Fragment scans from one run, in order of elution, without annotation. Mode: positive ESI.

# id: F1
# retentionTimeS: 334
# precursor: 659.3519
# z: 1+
mz	Intensity
428.2239	37
317.0881	39
314.1783	87
298.1237	32
266.1311	31
245.1373	50
245.1191	33
244.1711	64
244.1350	392
235.1246	53
229.1602	33
227.1081	33
226.1603	31
226.1240	49
217.1389	51
217.1236	107
211.1492	37
203.1075	30
197.1333	56
183.1537	57
169.1377	71
155.0964	37
147.0800	106
136.0791	74
129.1055	163
120.0840	59
115.0897	36
110.0743	248
101.0738	61
86.0991	150
84.0834	144
84.0470	63
72.0832	87
71.0709	42
70.0675	999
56.0516	33

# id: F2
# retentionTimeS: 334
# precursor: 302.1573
mz	Intensity
261.1285	267
244.1341	53
233.1332	31
229.1593	82
155.0848	87
154.0769	41
137.0819	30
136.0786	497
129.1051	100
120.0835	113
116.0733	62
110.0739	96
107.0517	195
104.0554	32
102.0939	38
98.0626	106
86.0988	160
84.0831	120
84.0467	61
72.0829	73
71.0706	37
70.0673	999

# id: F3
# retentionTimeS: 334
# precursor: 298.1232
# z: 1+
mz	Intensity
262.1323	36
261.1286	210
244.1342	54
229.1594	81
155.0849	71
154.0770	34
137.0820	43
136.0786	441
129.1052	107
120.0836	122
116.0734	69
110.0740	109
107.0518	181
104.0555	35
102.0939	49
98.0626	101
86.0988	176
84.0831	135
84.0468	64
72.0830	77
71.0706	48
70.0673	999
56.0515	34

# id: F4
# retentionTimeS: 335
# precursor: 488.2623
mz	Intensity
314.1779	48
273.1296	62
256.1350	46
245.1350	70
244.1710	48
244.1348	223
230.1638	32
229.1600	306
217.1388	110
217.1236	85
211.1491	52
197.1332	34
183.1536	79
169.1376	33
148.0791	62
147.0800	63
136.0790	88
129.1055	227
120.0839	46
116.0736	44
115.0896	32
110.0742	251
104.0557	58
101.0737	44
86.0990	213
84.0833	242
84.0469	72
72.0831	86
71.0708	43
70.0675	999
56.0516	37

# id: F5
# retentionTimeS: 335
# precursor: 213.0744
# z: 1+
mz	Intensity
198.1360	47
197.1324	446
182.1044	52
181.1008	515
169.1370	101
155.0847	52
144.0838	56
136.0785	346
132.9611	89
129.1050	54
125.0737	51
124.1148	45
120.0835	88
116.0733	57
110.0739	43
107.0517	62
98.9778	237
98.0625	79
86.0987	213
84.0831	75
84.0467	70
72.0829	220
71.0706	42
70.0672	999
62.0621	63

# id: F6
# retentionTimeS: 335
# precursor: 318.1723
mz	Intensity
273.1292	44
261.1290	65
256.1347	32
245.1344	45
244.1707	74
244.1345	153
229.1596	189
217.1384	49
217.1230	36
211.1488	41
183.1534	66
156.0802	32
147.1161	44
147.0797	58
136.0788	130
130.0893	31
130.0679	34
129.1053	233
120.0837	146
116.0735	129
115.0894	37
110.0741	237
104.0555	67
102.0940	68
101.0736	46
98.9780	50
86.0989	325
84.0832	263
84.0468	94
74.0623	32
72.0830	148
71.0707	40
70.0674	999
56.0515	65

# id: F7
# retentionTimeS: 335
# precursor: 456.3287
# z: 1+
mz	Intensity
314.1778	45
273.1294	66
256.1349	50
245.1347	71
244.1707	42
244.1347	234
230.1637	35
229.1599	322
217.1385	112
217.1232	70
211.1489	48
197.1330	38
183.1535	73
169.1375	35
148.0789	44
147.0798	74
136.0789	127
130.0530	34
129.1054	229
120.0838	53
116.0735	47
115.0895	35
110.0741	238
104.0556	62
101.0737	49
86.0989	220
84.0833	283
84.0469	78
72.0831	102
71.0708	45
70.0674	999
56.0516	34

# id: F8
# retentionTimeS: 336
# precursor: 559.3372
mz	Intensity
341.2259	33
314.1779	65
273.1295	67
256.1350	46
245.1344	89
244.1710	68
244.1348	242
230.1639	31
229.1600	309
217.1386	149
217.1234	102
211.1490	48
203.1074	32
197.1331	39
185.0965	38
183.1536	80
169.1376	41
148.0791	140
147.0799	62
136.0789	74
129.1054	146
120.0838	43
110.0742	185
104.0557	69
101.0737	37
86.0990	143
84.0833	198
84.0469	40
72.0831	60
71.0708	44
70.0675	999
56.0516	34

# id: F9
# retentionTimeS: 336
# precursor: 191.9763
mz	Intensity
191.9753	34
182.1042	70
181.1007	722
173.9645	39
169.1369	129
163.0214	64
158.9996	55
155.0846	59
144.0837	83
136.0784	356
132.9610	160
129.1050	55
125.0736	41
124.1148	43
120.0834	96
116.9885	87
116.0732	72
110.0738	38
107.0516	54
104.0553	30
101.0107	40
98.9777	866
98.0624	72
86.0987	208
84.0830	70
84.0466	59
72.0828	263
71.0705	43
70.0672	999
62.0620	60
56.0514	31

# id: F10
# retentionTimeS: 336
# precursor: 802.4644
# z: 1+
mz	Intensity
742.3695	66
428.2239	102
299.1267	46
298.1233	239
283.1120	87
275.1569	72
264.1382	76
261.1296	79
244.1712	124
244.1349	231
233.1339	50
227.1195	39
226.1604	55
226.1239	70
217.1386	77
217.1236	40
203.1076	62
197.1332	53
185.0965	42
183.1537	72
167.0856	46
147.1164	49
147.0800	69
136.0790	127
136.0652	59
129.1055	204
120.0838	44
115.0897	45
112.0900	65
110.0742	127
86.0990	128
84.0834	236
84.0470	40
72.0832	76
71.0709	45
70.0675	999

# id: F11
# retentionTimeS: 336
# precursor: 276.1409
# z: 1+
mz	Intensity
262.1321	35
261.1286	278
244.1342	46
229.1594	55
155.0849	73
137.0820	38
136.0787	466
129.1052	86
120.0836	156
116.0734	65
110.0740	89
107.0518	164
104.0555	31
98.0626	98
86.0988	175
84.0832	120
84.0468	77
72.0830	75
71.0707	44
70.0673	999
56.0515	34

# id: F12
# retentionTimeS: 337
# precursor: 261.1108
mz	Intensity
259.1134	58
244.1711	51
244.1348	87
233.1339	54
231.1183	68
229.1600	106
229.1059	35
197.1333	32
183.1537	33
182.1050	36
181.1015	457
155.0853	103
154.0774	34
147.0799	31
147.0476	32
137.0823	50
136.0790	579
129.1055	103
125.0742	60
120.0839	195
116.0737	81
110.0742	99
107.0520	172
104.0557	53
98.0628	90
86.0990	203
84.0834	104
84.0470	85
72.0832	72
71.0708	41
70.0675	999

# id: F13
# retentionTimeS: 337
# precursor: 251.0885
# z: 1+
mz	Intensity
244.1702	31
244.1339	60
233.1330	45
231.1174	56
229.1592	73
229.1050	33
182.1044	38
181.1009	430
155.0847	100
147.0471	31
144.0838	76
137.0819	47
136.0785	561
129.1051	95
125.0737	53
120.0835	190
116.0733	82
110.0739	75
107.0517	140
104.0554	40
98.0625	85
86.0987	204
84.0831	98
84.0467	88
72.0829	75
71.0706	44
70.0672	999
56.0514	32

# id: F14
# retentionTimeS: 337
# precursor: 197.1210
mz	Intensity
191.9758	72
182.1047	87
181.1012	999
177.0111	32
169.1373	196
163.0218	66
155.0849	73
150.9722	46
144.0840	122
141.1418	47
137.0821	35
136.0788	405
132.9613	133
129.1052	63
125.0739	49
124.1150	46
120.0837	123
116.9888	130
116.0734	83
110.0740	42
107.0518	60
104.0555	38
100.0783	32
98.9780	441
98.0626	74
86.0989	185
84.0832	57
84.0468	49
72.0830	239
71.0707	38
70.0674	876
62.0621	33

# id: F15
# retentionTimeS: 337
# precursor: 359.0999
mz	Intensity
341.2254	30
317.0875	35
273.1291	34
261.1290	49
245.1346	41
244.1707	71
244.1345	156
229.1597	194
217.1384	53
211.1488	32
183.1534	56
147.1161	44
147.0797	60
136.0788	138
129.1053	238
120.0837	66
116.0735	107
115.0894	37
110.0741	252
104.0555	62
102.0940	33
101.0736	42
98.9780	48
86.0989	261
84.0832	286
84.0469	77
72.0830	122
71.0707	43
70.0674	999
56.0515	65

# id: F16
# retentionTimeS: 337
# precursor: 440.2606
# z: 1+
mz	Intensity
314.1778	39
273.1294	43
261.1292	34
256.1349	36
245.1350	59
244.1707	41
244.1347	242
230.1638	32
229.1599	288
217.1385	72
217.1233	52
211.1490	38
197.1330	33
183.1535	57
169.1375	33
147.0798	82
136.0789	154
130.0530	36
129.1054	226
120.0838	57
116.0735	43
115.0895	36
110.0741	236
104.0556	42
101.0737	54
86.0989	211
84.0833	280
84.0469	80
72.0831	97
71.0708	45
70.0674	999
56.0516	34

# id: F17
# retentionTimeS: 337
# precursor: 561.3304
mz	Intensity
341.2258	47
314.1780	63
298.1234	31
273.1295	66
256.1351	46
245.1349	89
244.1709	77
244.1348	293
230.1639	42
229.1600	314
217.1386	143
217.1233	85
211.1491	41
203.1074	33
197.1331	44
185.0964	40
183.1536	59
169.1376	47
148.0791	118
147.1163	31
147.0799	67
136.0790	79
129.1054	170
120.0839	45
115.0896	31
110.0742	179
104.0557	72
101.0737	37
86.0990	149
84.0833	211
84.0469	43
72.0831	59
71.0708	41
70.0675	999
56.0516	34

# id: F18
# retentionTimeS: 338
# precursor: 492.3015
mz	Intensity
341.2257	38
314.1779	51
273.1295	68
261.1292	31
256.1349	49
245.1349	76
244.1708	69
244.1347	270
230.1638	37
229.1599	357
217.1386	116
217.1234	66
211.1491	44
197.1331	38
185.0964	32
183.1535	60
169.1376	40
148.0791	66
147.0799	71
136.0789	94
129.1054	227
120.0838	49
116.0736	37
115.0895	31
110.0742	226
104.0556	59
101.0737	44
86.0990	196
84.0833	263
84.0469	67
74.0624	32
72.0831	79
71.0708	41
70.0675	999
56.0516	38

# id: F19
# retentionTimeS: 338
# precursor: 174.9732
mz	Intensity
169.1371	94
163.0216	48
158.9998	75
155.0848	41
149.0266	47
146.0631	64
144.0838	134
136.0786	239
132.9612	132
129.1051	38
120.0835	115
116.9886	56
116.0733	57
114.9504	31
107.0517	32
101.0109	48
98.9778	999
98.0626	41
86.0988	147
84.0831	52
84.0467	45
72.0829	206
71.0706	31
70.0673	680

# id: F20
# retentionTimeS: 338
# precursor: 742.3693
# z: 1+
mz	Intensity
428.2241	37
341.2262	37
298.1232	154
275.1569	34
261.1297	33
245.1375	48
245.1191	48
244.1711	101
244.1350	513
233.1341	32
230.1191	33
226.1605	35
226.1241	41
217.1389	53
217.1236	43
213.1651	39
211.1492	34
203.1077	39
197.1333	61
185.1695	41
183.1538	51
169.1378	97
147.1164	33
147.0801	142
136.0791	83
130.0532	32
129.1056	134
120.0840	39
115.0897	35
110.0743	85
86.0991	145
84.0834	148
84.0470	35
72.0832	78
71.0709	40
70.0676	999

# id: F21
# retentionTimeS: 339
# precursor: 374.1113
mz	Intensity
341.2253	32
317.0875	35
261.1289	42
245.1347	33
244.1706	75
244.1345	174
229.1596	226
217.1383	46
217.1230	30
211.1488	31
183.1534	57
147.1161	48
147.0797	70
136.0788	145
129.1053	237
120.0837	64
116.0735	120
115.0894	38
110.0740	274
104.0555	69
101.0736	37
98.9779	36
86.0989	251
84.0832	291
84.0468	73
72.0830	106
71.0707	43
70.0674	999
56.0515	65

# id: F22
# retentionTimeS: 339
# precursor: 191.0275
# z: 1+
mz	Intensity
182.1044	75
181.1009	828
173.9648	49
169.1371	144
163.0216	57
158.9999	52
155.0848	67
144.0838	190
137.0819	30
136.0786	380
132.9612	137
129.1051	55
125.0738	44
124.1149	51
120.0835	183
116.9887	49
116.0733	79
110.0739	41
107.0517	57
104.0554	31
101.0109	38
98.9778	751
98.0626	73
86.0988	192
84.0831	76
84.0467	70
72.0829	266
71.0706	42
70.0673	999
56.0514	35

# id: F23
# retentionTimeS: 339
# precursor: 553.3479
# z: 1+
mz	Intensity
359.0994	31
341.2258	54
314.1779	59
298.1232	35
245.1354	52
244.1709	97
244.1347	320
230.1639	37
229.1599	314
226.1601	32
217.1386	79
217.1233	74
211.1490	37
197.1331	44
185.0965	38
183.1535	57
169.1375	49
148.0790	47
147.1162	36
147.0798	72
136.0789	93
129.1054	205
120.0838	50
110.0742	211
104.0556	66
101.0737	35
86.0990	170
84.0833	223
84.0469	44
72.0831	68
71.0708	43
70.0674	999
56.0516	35

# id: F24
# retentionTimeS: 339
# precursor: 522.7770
mz	Intensity
359.0993	33
341.2258	55
314.1780	54
298.1232	37
273.1295	35
261.1292	34
245.1355	59
244.1709	92
244.1348	330
230.1638	44
229.1600	411
226.1602	33
217.1386	85
217.1233	72
211.1490	42
203.1074	34
197.1331	53
185.0964	36
183.1536	68
169.1376	45
148.0791	41
147.0799	68
136.0789	101
129.1054	221
120.0838	48
116.0736	38
110.0742	241
104.0557	59
101.0737	36
86.0990	193
84.0833	255
84.0469	52
72.0831	79
71.0708	42
70.0675	999
56.0516	33

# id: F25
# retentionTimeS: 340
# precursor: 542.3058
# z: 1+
mz	Intensity
359.0994	32
341.2258	50
314.1780	69
298.1233	37
273.1295	32
245.1354	57
244.1709	90
244.1348	314
230.1638	38
229.1600	337
226.1602	33
217.1387	85
217.1235	74
211.1491	35
203.1073	32
197.1331	42
185.0965	36
183.1536	58
169.1375	40
148.0790	40
147.1163	33
147.0799	74
136.0789	94
129.1054	217
120.0838	49
115.0896	32
110.0742	222
104.0557	62
101.0737	37
86.0990	168
84.0833	231
84.0469	49
72.0831	70
71.0708	42
70.0675	999
56.0516	38

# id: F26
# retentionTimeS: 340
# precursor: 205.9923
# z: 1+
mz	Intensity
198.1358	53
197.1323	531
182.1042	58
181.1007	618
169.1369	111
155.0846	65
144.0836	192
137.0818	33
136.0784	394
132.9610	80
129.1049	49
125.0736	43
124.1147	49
120.0834	90
116.0732	51
110.0738	38
107.0516	68
98.9777	302
98.0624	84
86.0986	162
84.0830	70
84.0466	56
72.0828	224
71.0705	43
70.0672	999

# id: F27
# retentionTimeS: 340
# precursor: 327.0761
mz	Intensity
317.0874	31
261.1289	70
244.1707	85
244.1344	181
229.1596	178
226.1599	30
217.1383	35
211.1488	33
183.1534	57
147.1161	50
147.0797	78
136.0788	175
130.0893	33
130.0529	32
129.1053	237
120.0837	81
116.0735	107
115.0894	42
110.0740	241
104.0555	79
101.0736	32
98.9779	46
86.0988	291
84.0832	295
84.0468	69
74.0623	32
72.0830	138
71.0707	42
70.0674	999
56.0515	70

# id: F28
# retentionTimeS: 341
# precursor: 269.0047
mz	Intensity
262.1318	62
261.1282	440
244.1701	34
244.1339	70
233.1329	42
229.1591	63
181.1008	277
155.0846	99
154.0768	37
147.0794	31
147.0470	33
137.0818	47
136.0785	589
129.1050	90
125.0737	53
120.0834	120
116.0732	59
110.0738	79
107.0516	170
104.0553	30
98.0624	98
86.0987	146
84.0830	111
84.0466	56
72.0828	63
71.0705	42
70.0672	999
56.0514	30

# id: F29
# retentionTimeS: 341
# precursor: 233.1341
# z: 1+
mz	Intensity
233.1329	36
229.1591	46
198.1359	35
197.1324	434
182.1043	41
181.1008	408
169.1370	113
155.0847	81
154.0768	39
144.0837	194
141.1415	32
137.0818	37
136.0785	424
129.1050	57
125.0737	35
124.1148	57
120.0834	76
116.0732	49
110.0738	47
107.0516	92
98.9778	43
98.0624	96
86.0987	148
84.0830	79
84.0466	50
72.0828	201
71.0705	44
70.0672	999

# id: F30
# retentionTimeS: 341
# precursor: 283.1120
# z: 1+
mz	Intensity
262.1319	53
261.1282	340
244.1339	61
233.1330	36
229.1591	52
155.0847	95
154.0768	40
147.0470	32
137.0818	53
136.0785	585
129.1050	89
120.0835	71
116.0732	45
110.0738	79
107.0517	196
104.0553	32
98.0625	107
86.0987	143
84.0830	112
84.0467	42
72.0829	64
71.0706	45
70.0672	999
56.0514	30

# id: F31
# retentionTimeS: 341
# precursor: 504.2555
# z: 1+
mz	Intensity
359.0993	33
341.2258	51
314.1779	52
261.1292	37
245.1364	38
244.1709	85
244.1348	290
230.1641	36
229.1599	351
226.1602	34
226.1238	31
217.1387	44
217.1233	69
211.1490	38
197.1331	43
185.0965	40
183.1536	67
169.1375	43
147.1162	33
147.0799	74
136.0789	103
129.1054	250
120.0838	52
116.0736	42
115.0895	36
110.0742	245
104.0556	61
101.0737	39
86.0990	234
84.0833	282
84.0469	58
72.0831	85
71.0708	44
70.0675	999
56.0516	38

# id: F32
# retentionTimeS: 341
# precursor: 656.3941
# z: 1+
mz	Intensity
359.0996	49
317.0881	56
314.1782	59
261.1295	47
245.1374	61
245.1189	36
244.1710	72
244.1349	552
235.1244	43
233.1340	40
229.1601	41
227.1194	65
227.1080	38
226.1240	47
217.1388	53
217.1235	78
211.1492	38
203.1075	37
197.1333	71
183.1537	67
169.1377	91
157.1010	35
147.0800	130
136.0790	100
129.1055	160
120.0839	67
115.0896	46
110.0742	185
101.0738	46
86.0990	125
84.0834	165
84.0470	48
72.0832	66
71.0709	43
70.0675	999
56.0516	42

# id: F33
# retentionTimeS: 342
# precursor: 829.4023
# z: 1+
mz	Intensity
829.4019	40
802.4641	58
504.2564	46
359.0996	43
337.1352	38
317.0880	53
298.1240	52
283.1120	82
275.1566	45
264.1382	61
261.1296	80
245.1387	45
244.1711	115
244.1350	438
233.1342	74
227.1194	86
226.1604	42
217.1388	64
217.1024	48
203.1076	60
197.1334	43
185.0967	51
183.1538	61
167.0857	38
147.1164	45
147.0800	130
136.0790	149
136.0651	51
129.1056	194
115.0896	48
112.0900	40
110.0743	110
86.0991	87
84.0834	303
72.0832	54
70.0676	999

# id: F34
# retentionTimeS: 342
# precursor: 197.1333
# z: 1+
mz	Intensity
197.1329	999
191.9759	53
182.1047	78
181.1013	879
169.1374	170
163.0218	43
155.0850	76
150.9723	35
145.0874	28
144.0841	279
141.1418	42
137.0821	35
136.0788	417
132.9614	94
129.1053	59
125.0740	43
124.1151	43
120.0837	52
116.9888	103
116.0735	64
110.0741	34
107.0518	62
104.0555	37
100.0783	27
98.9780	362
98.0627	69
86.0989	155
84.0832	52
84.0468	31
72.0831	207
71.0707	36
70.0674	799

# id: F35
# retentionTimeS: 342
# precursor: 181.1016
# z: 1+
mz	Intensity
181.1006	758
169.1368	128
163.0213	57
158.9996	60
155.0845	66
149.0263	52
144.0836	271
137.0817	32
136.0784	408
132.9609	133
130.0677	31
129.1049	55
125.0735	38
124.1147	39
120.0833	55
116.9884	133
116.0731	65
110.0737	34
107.0515	58
104.0552	32
101.0107	41
98.9777	936
98.0624	67
86.0986	182
84.0830	71
84.0466	40
72.0828	263
71.0705	44
70.0672	999

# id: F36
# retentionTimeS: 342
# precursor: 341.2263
mz	Intensity
341.2251	31
317.0873	31
261.1288	76
244.1705	85
244.1343	174
229.1595	181
226.1597	32
217.1384	31
183.1533	53
147.1160	49
147.0796	79
136.0787	201
130.0892	35
129.1052	223
120.0836	70
116.0734	62
115.0894	38
110.0740	240
104.0555	72
101.0735	33
98.9779	46
86.0988	253
84.0832	299
84.0468	64
72.0830	121
71.0707	45
70.0673	999
56.0515	68

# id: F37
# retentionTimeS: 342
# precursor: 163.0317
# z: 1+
mz	Intensity
158.9999	97
155.0848	37
149.0266	39
146.0631	120
144.0839	230
136.0786	235
132.9612	109
129.1051	31
120.0835	33
116.9887	43
116.0733	38
101.0109	46
98.9778	999
98.0626	31
86.0988	111
84.0831	50
72.0829	172
70.0673	589

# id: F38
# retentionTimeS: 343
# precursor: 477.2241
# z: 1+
mz	Intensity
359.0993	32
341.2257	36
314.1779	36
261.1293	43
245.1368	33
244.1709	61
244.1348	253
230.1641	32
229.1599	302
227.1192	36
217.1387	30
217.1234	51
211.1490	34
203.1073	33
197.1331	36
185.0965	31
183.1536	54
169.1375	37
147.0799	67
136.0789	204
129.1054	243
120.0838	51
116.0736	43
115.0896	38
110.0742	233
104.0556	56
101.0737	45
86.0990	241
84.0833	272
84.0469	69
72.0831	101
71.0708	41
70.0674	999
56.0516	37

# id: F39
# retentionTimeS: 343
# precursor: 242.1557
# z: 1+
mz	Intensity
233.1328	46
229.1590	49
182.1043	35
181.1007	364
155.0846	101
147.0793	37
147.0470	34
144.0837	98
137.0818	53
136.0784	587
129.1050	75
125.0736	47
120.0834	58
116.0732	49
110.0738	60
107.0516	137
98.0624	79
86.0986	154
84.0830	107
84.0466	44
72.0828	59
71.0705	45
70.0672	999

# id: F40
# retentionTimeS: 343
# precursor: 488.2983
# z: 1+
mz	Intensity
359.0992	43
341.2255	40
314.1779	42
261.1292	51
245.1368	41
244.1708	75
244.1346	325
230.1641	36
230.1187	35
229.1599	338
226.1601	31
217.1385	37
217.1232	60
211.1490	41
203.1073	33
197.1331	47
185.0964	32
183.1535	65
169.1375	43
147.1162	31
147.0798	82
136.0789	100
129.1054	261
120.0838	54
116.0735	44
115.0895	37
110.0741	266
104.0556	63
101.0736	43
86.0989	227
84.0833	293
84.0469	67
72.0831	93
71.0708	42
70.0674	999
56.0516	42

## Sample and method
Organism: Buttiauxella noackiae
Acquired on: Q Exactive
Study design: Soil bacterial isolates from a citizen-science antibiotic discovery project were grown and extracted for LC-MS/MS. The dataset was used to mine non-ribosomal peptides by matching spectra to genomes. Runs are one per strain plus blanks or controls, with no treatment groups.
Preparation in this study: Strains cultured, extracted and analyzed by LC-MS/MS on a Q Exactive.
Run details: strain: NSW 11
Project: Tiny Earth JGI strains Batch 1
